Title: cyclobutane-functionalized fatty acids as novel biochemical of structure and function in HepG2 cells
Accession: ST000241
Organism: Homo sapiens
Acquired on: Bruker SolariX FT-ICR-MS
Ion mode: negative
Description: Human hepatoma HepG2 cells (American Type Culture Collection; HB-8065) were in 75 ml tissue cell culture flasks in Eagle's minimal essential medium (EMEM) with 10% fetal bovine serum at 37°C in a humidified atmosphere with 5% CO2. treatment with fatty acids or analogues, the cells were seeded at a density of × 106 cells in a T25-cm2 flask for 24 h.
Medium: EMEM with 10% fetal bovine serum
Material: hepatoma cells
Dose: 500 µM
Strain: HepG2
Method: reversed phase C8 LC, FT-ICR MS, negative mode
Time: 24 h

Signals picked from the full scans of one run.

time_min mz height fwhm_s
32.22 794.518 1.3e5 39
32.22 259.192 6.5e4 21
32.25 766.497 1.1e5 13
32.28 818.568 8.7e4 7
32.29 830.571 1.3e5 14
32.35 981.097 1.2e5 13
32.37 766.520 9.1e4 9
32.43 858.654 1.2e5 29
32.43 820.531 1.1e5 14
32.46 750.568 8.5e4 11
32.46 805.561 7.6e4 6
32.49 742.521 1.0e5 33
32.53 459.195 7.9e4 4
32.58 830.572 9.4e4 9
32.64 820.531 1.0e5 4
32.68 742.521 1.1e5 19
32.82 827.081 1.3e5 64
32.86 820.532 1.0e5 12
32.86 805.559 1.0e5 33
32.88 845.542 1.2e5 36
32.89 259.192 5.5e4 12
32.95 747.548 1.1e5 22
32.95 870.522 9.2e4 13
33.01 766.520 9.2e4 20
33.07 718.523 1.1e5 9
33.07 766.497 8.9e4 5
33.08 276.203 5.9e4 7
33.11 807.573 1.2e5 37
33.13 459.196 8.7e4 19
33.19 858.654 1.4e5 46
33.23 459.196 9.6e4 6
33.28 981.097 1.3e5 15
33.28 794.518 9.8e4 15
33.31 832.585 1.2e5 65
33.32 749.563 1.5e5 79
33.32 805.559 1.1e5 20
33.32 830.572 8.5e4 7
33.34 807.574 1.5e5 38
33.40 776.506 1.1e5 6
33.52 776.543 1.2e5 13
